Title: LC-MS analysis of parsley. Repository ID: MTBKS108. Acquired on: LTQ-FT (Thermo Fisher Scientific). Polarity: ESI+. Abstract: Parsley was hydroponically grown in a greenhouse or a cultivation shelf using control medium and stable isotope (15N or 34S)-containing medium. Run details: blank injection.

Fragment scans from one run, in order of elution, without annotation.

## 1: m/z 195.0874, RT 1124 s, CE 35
88.9732 8
110.0764 3
133.0383 8
138.0303 100
151.1326 5
176.8779 53

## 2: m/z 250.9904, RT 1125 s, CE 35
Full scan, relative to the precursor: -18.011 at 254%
105.0155 5
116.9140 10
135.9609 21
149.0439 5
151.1616 6
175.0698 36
180.1089 21
181.0196 5
193.1362 9
207.1347 6
208.8401 20
210.0400 38
223.1295 16
227.0689 6
227.9602 8
232.9103 100
235.0373 12
236.0215 9

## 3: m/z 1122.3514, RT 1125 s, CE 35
545.9385 4
766.0770 5
766.9254 9
778.1888 7
858.2583 10
878.0972 20
879.2588 8
890.0980 47
970.2384 6
990.1321 100
991.2864 22
993.9490 5

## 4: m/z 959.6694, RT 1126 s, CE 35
886.4816 13
916.6818 20
939.7684 9
940.4872 16
941.1060 44
941.9343 100

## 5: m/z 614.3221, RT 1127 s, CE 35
223.1414 20
402.1703 30
534.7895 37
542.7105 32
545.8331 90
554.9721 61
560.0640 37
568.1795 93
569.1926 35
572.6523 49
578.7946 19
595.5045 100
596.1162 21
596.7170 15
605.9085 96

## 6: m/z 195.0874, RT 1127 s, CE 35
89.0338 12
110.0746 3
133.0160 12
138.0503 100
151.1337 6
176.9107 53

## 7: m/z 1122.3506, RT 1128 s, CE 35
646.2458 4
666.4998 4
684.3669 3
767.2852 3
769.9486 4
778.0725 6
779.0284 5
790.1676 7
877.6786 11
878.7202 12
879.4290 12
890.2158 31
970.0105 3
990.1193 100
991.2432 24

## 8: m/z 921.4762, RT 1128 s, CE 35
473.1895 46
657.9844 43
678.2461 22
770.1944 81
790.1170 100
875.5902 43
895.3900 26

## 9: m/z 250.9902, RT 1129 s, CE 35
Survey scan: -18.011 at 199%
99.0153 6
116.9980 15
135.9887 19
137.0953 8
151.1243 6
174.1760 9
174.9816 35
180.1331 12
181.0365 6
192.9530 4
205.0627 10
208.8545 10
210.0625 31
223.0585 7
228.1280 6
232.9122 100
235.0433 13

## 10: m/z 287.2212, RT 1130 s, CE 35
125.1030 25
145.0518 8
149.0562 10
181.1075 16
186.9592 12
189.0156 12
213.2517 13
215.1173 10
222.9706 27
225.1320 65
244.9394 9
245.9376 41
246.9242 13
255.1399 8
268.9439 100
269.8734 14
271.0871 17
273.1661 13

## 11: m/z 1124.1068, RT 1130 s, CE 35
790.7193 25
879.1537 33
880.3640 43
891.7588 48
892.4102 13
991.2097 100
992.0394 35

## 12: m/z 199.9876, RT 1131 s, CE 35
83.0267 3
84.0514 4
97.0974 5
122.1534 4
158.9615 100
182.0143 9

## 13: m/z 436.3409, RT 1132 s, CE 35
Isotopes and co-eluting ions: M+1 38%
390.2817 11
391.1512 100
395.0369 4
417.9695 4

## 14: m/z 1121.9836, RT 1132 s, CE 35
434.0327 5
566.0570 5
615.1731 4
666.3961 5
678.5394 5
768.1354 5
777.6486 11
778.3837 12
779.1744 6
780.4752 6
790.2655 9
878.1857 26
878.8889 7
889.9976 37
890.9443 9
990.1892 100
991.2280 18
1075.8711 5

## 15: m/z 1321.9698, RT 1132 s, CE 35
553.9996 6
777.8915 5
779.1858 4
866.1877 8
878.1230 23
879.1702 5
946.3440 4
958.0159 6
978.0471 45
990.1257 40
1057.9647 4
1078.0173 12
1079.1616 8
1090.2162 80
1091.2212 15
1170.0111 6
1190.2780 100
1191.1294 8

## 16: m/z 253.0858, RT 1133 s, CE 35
98.9943 14
109.1362 6
110.9938 5
151.0269 22
154.8482 6
156.9905 5
174.8964 15
176.9126 17
185.0065 6
189.2033 8
195.1738 10
197.2345 11
207.0356 12
211.1187 4
211.9277 24
218.0457 5
234.9703 100
238.1153 7

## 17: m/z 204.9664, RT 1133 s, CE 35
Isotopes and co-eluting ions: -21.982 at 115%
72.8965 4
122.0215 6
132.9439 3
148.1494 9
149.1719 26
158.9919 78
160.9974 23
163.0078 48
164.0103 71
176.9315 31
178.9817 9
181.0978 12
182.0227 29
186.9576 64
187.8933 4
188.8099 12
189.8760 100
194.9784 5

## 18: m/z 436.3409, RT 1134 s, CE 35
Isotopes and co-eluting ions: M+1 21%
391.0232 100
395.1375 3
417.7196 3
419.3323 3

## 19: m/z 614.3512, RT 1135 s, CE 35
355.1223 22
535.8664 70
568.5370 62
569.8663 24
572.8754 31
573.7422 96
577.4250 29
578.9538 100
595.5036 49
596.8950 31
598.6518 21

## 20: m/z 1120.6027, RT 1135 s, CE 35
890.2512 86
990.3221 100
1014.9033 66
1109.2930 68

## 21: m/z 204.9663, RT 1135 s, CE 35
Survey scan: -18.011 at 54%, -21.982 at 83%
95.0571 5
120.9732 13
132.8882 22
135.0981 5
145.1090 6
149.1013 27
159.0311 50
159.8437 6
161.0907 28
163.1777 38
164.0164 100
176.9006 40
179.0586 7
181.1347 10
182.0243 11
186.9442 68
188.1655 7
190.0265 52

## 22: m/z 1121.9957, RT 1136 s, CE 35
678.1093 4
778.2555 12
779.4922 3
786.2687 3
790.2899 3
858.3834 4
878.1548 27
890.2032 23
990.2155 100
991.1887 15

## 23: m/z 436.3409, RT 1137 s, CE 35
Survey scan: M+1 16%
149.0382 3
390.3363 9
391.0213 100
417.7841 4

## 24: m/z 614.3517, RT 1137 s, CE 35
575.8779 13
577.9424 12
578.5635 10
593.8724 7
594.5037 17
595.6754 100
596.8051 19

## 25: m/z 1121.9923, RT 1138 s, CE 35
626.4644 4
646.2021 6
674.9706 3
678.2572 3
765.8868 5
778.1639 21
790.0650 6
858.0978 12
870.1628 6
878.0953 38
879.1570 5
890.0665 24
891.2228 10
969.9719 5
990.1168 100
991.2930 7
1103.5256 4

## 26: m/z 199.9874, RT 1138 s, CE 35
84.0464 4
111.0425 5
122.0503 3
158.8627 100
181.9485 9

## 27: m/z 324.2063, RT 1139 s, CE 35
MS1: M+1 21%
212.0575 4
268.1754 100

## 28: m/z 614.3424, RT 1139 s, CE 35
266.1449 5
492.9024 6
534.2841 3
554.9326 7
568.8965 31
572.9891 12
578.0081 7
579.0438 25
583.4348 9
592.9952 37
595.7861 100
597.4774 14

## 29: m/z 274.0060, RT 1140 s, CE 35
109.0675 14
135.1662 12
163.1408 14
175.1824 26
185.1329 18
191.1765 12
198.9601 27
203.2293 29
226.9403 22
228.9024 14
230.1821 14
233.1014 51
246.0421 33
250.7582 12
254.0121 22
255.2674 48
256.0266 100
256.8585 18

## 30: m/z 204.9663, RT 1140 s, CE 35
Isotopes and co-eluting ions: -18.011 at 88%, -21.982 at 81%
86.9819 8
95.0717 6
118.9357 5
121.0742 7
122.9343 4
124.9669 4
145.0196 6
149.0628 52
159.0021 67
160.9911 16
162.9882 22
164.0660 100
176.1598 11
176.9980 29
180.9511 9
182.0886 37
187.1390 64
189.9146 53

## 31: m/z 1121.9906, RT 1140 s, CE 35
566.0708 7
666.5759 6
778.1281 21
858.3119 5
878.0941 19
879.3552 3
890.0825 28
971.3163 3
990.1064 100
991.2079 7

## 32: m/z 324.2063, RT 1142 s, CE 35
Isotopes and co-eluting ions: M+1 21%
268.1842 100

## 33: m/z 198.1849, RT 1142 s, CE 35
69.0230 42
80.9627 41
82.9385 100
86.0504 16
93.0308 38
95.0326 40
96.9965 83
99.9973 36
106.9674 53
111.0583 42
114.0005 28
121.0378 54
125.1020 16
128.1023 24
135.1416 13
156.9599 19
163.1106 14
180.0330 34

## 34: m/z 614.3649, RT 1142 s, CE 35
415.2201 20
525.9836 36
554.5487 16
575.9184 54
582.9291 79
586.0376 89
590.5558 25
593.6498 67
595.5798 100
596.5481 53

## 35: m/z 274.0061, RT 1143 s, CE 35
102.9453 9
133.1727 9
138.9720 7
145.1332 21
199.0362 19
202.0449 15
203.1941 23
211.1490 8
213.1967 8
215.2300 16
217.0186 8
229.8405 19
231.1781 11
233.0019 59
237.1461 23
255.2477 100
255.9360 74
259.3260 9

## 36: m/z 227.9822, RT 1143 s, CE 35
186.8995 100
207.1883 4
210.0318 16
212.0564 7

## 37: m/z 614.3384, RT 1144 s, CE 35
438.3519 32
532.1890 18
541.5743 6
553.3903 15
567.7430 51
568.5132 57
570.5024 14
572.7316 7
574.0013 40
577.7496 5
586.8046 16
588.7689 11
590.3926 58
597.2741 47
606.2839 100

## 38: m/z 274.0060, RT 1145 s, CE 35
163.1920 27
174.1548 49
184.1389 18
199.1543 41
199.9511 15
211.2214 27
218.0135 12
227.8140 46
229.9741 23
231.1358 12
232.7704 100
242.2602 11
246.1656 83
246.7891 19
250.9397 27
256.2960 35
257.2182 29
265.9192 16

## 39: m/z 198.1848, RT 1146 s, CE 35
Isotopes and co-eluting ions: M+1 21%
67.0503 17
68.9470 49
72.0026 28
78.9758 24
81.0213 45
83.0578 94
92.9999 49
94.9986 45
97.0464 100
99.9947 28
107.1009 60
111.0735 37
113.9863 31
121.0560 62
128.0994 34
156.0730 21
156.9628 20
180.0834 35

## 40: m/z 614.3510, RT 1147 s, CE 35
265.1693 21
438.9308 42
495.1891 20
558.6376 55
567.9455 83
569.0226 62
570.2849 34
570.9825 60
572.7943 26
577.8932 30
578.6486 18
595.9467 100
597.0713 27
598.3253 63
604.8027 67

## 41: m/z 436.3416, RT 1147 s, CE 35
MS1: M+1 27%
153.1330 6
283.1267 5
285.1168 4
286.9307 14
297.2835 4
377.2905 3
390.8994 24
392.0305 100
395.8803 3
401.6862 3
412.0353 7
418.8803 8
419.7423 21

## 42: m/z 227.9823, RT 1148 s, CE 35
186.9530 100
209.0891 4
209.9926 18
212.0272 4

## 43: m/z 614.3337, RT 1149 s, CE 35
231.0554 18
329.3319 6
486.1138 14
533.6508 10
567.7712 6
568.6089 8
570.8075 49
571.8643 15
572.7433 47
577.6724 13
583.6186 9
595.8531 100
597.4173 35
600.9583 8

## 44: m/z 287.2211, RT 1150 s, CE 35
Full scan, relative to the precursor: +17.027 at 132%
161.1486 11
163.1302 9
175.1024 10
186.9879 8
188.8486 16
199.0177 16
200.1555 6
211.0729 7
222.9707 32
224.9797 37
227.2039 11
231.2711 8
240.7696 8
245.9989 29
255.0544 10
269.1625 100
270.2068 17
271.2117 19

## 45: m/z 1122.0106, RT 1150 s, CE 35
532.2817 3
555.0702 6
745.9485 7
766.3693 5
767.5917 5
778.1045 19
790.3428 10
857.9196 6
878.1321 37
879.3518 7
886.0662 5
890.0370 44
890.9976 9
990.1649 100
991.2001 15

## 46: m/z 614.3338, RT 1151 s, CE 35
521.9225 30
553.1370 23
572.4148 19
575.9683 24
578.9814 21
588.8937 33
592.6354 15
595.9161 100

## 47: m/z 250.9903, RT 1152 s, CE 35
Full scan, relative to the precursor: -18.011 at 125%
116.9684 15
133.1465 5
135.9858 13
137.1500 6
151.1348 5
173.0925 4
174.9230 26
180.0756 18
193.0567 4
195.1184 7
204.8560 8
208.9292 17
210.0685 15
226.8716 10
228.9780 4
232.2269 13
233.0364 100
235.0233 17

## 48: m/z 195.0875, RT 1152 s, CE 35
89.0614 7
133.0554 9
138.0832 100
151.0857 6
176.9458 63

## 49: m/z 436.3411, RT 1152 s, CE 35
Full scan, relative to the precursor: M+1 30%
149.1816 8
279.9729 4
283.2412 6
318.8190 10
375.9411 6
378.4489 5
391.2344 75
392.0335 100
392.9338 4
393.9664 8
395.7152 21
396.4317 6
401.9372 7
408.6991 5
418.9147 10
419.8095 7
422.4019 7
423.3499 8

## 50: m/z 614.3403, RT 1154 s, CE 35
249.1355 14
372.7327 36
401.2289 9
468.1049 11
524.7673 30
554.2308 25
567.4756 13
570.6263 19
573.1791 12
577.9874 13
586.3672 9
593.2651 28
595.9905 50
596.9380 100
600.7553 28
605.1262 16

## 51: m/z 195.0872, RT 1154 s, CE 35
89.0180 9
110.0483 3
133.0779 5
137.9624 100
151.0295 7
176.8782 55

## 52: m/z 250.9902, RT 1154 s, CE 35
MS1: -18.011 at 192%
98.8909 9
116.9178 8
120.0702 3
149.1016 4
174.8555 52
176.9544 8
180.2267 10
180.8627 4
190.9511 5
193.1506 4
194.9590 6
209.1218 14
209.9574 23
215.1710 9
222.9354 9
227.8911 5
232.9676 100
235.0383 17

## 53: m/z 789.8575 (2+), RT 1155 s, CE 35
536.9791 31
735.5306 64
743.9012 52
763.8265 100
771.7127 24
792.4908 22
808.5018 57
809.6533 74

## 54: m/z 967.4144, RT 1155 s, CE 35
808.2604 14
898.7342 18
915.0417 100
935.5101 95

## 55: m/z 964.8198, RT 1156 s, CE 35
890.8754 100
921.6506 40
926.6769 59

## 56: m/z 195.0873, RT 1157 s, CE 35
89.0795 7
133.1120 7
138.0425 100
151.0635 5
167.0273 5
176.8921 58

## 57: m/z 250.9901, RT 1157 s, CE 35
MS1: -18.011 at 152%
117.0383 17
135.9882 9
137.1168 9
151.1087 8
174.0424 9
174.9837 18
180.0982 18
181.0066 10
193.0287 7
194.8557 8
205.1318 12
208.9136 21
209.9847 26
223.1075 6
231.9905 9
232.9513 100
234.9038 9
236.1258 5

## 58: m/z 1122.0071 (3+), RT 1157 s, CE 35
555.3608 5
565.8778 4
666.0530 12
766.2158 11
778.1092 15
790.2762 7
878.0596 31
878.9828 4
890.0699 49
891.2313 4
990.1792 100
991.1238 21
1103.6016 3

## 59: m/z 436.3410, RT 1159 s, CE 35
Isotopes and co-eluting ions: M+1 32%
149.1152 3
390.4243 13
391.0892 100
417.8089 4
427.2318 4
429.4659 7

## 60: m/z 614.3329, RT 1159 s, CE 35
512.0233 59
543.0727 16
552.4243 10
557.7750 21
570.7514 13
576.1080 100
578.8326 16
595.8495 90
605.8853 46
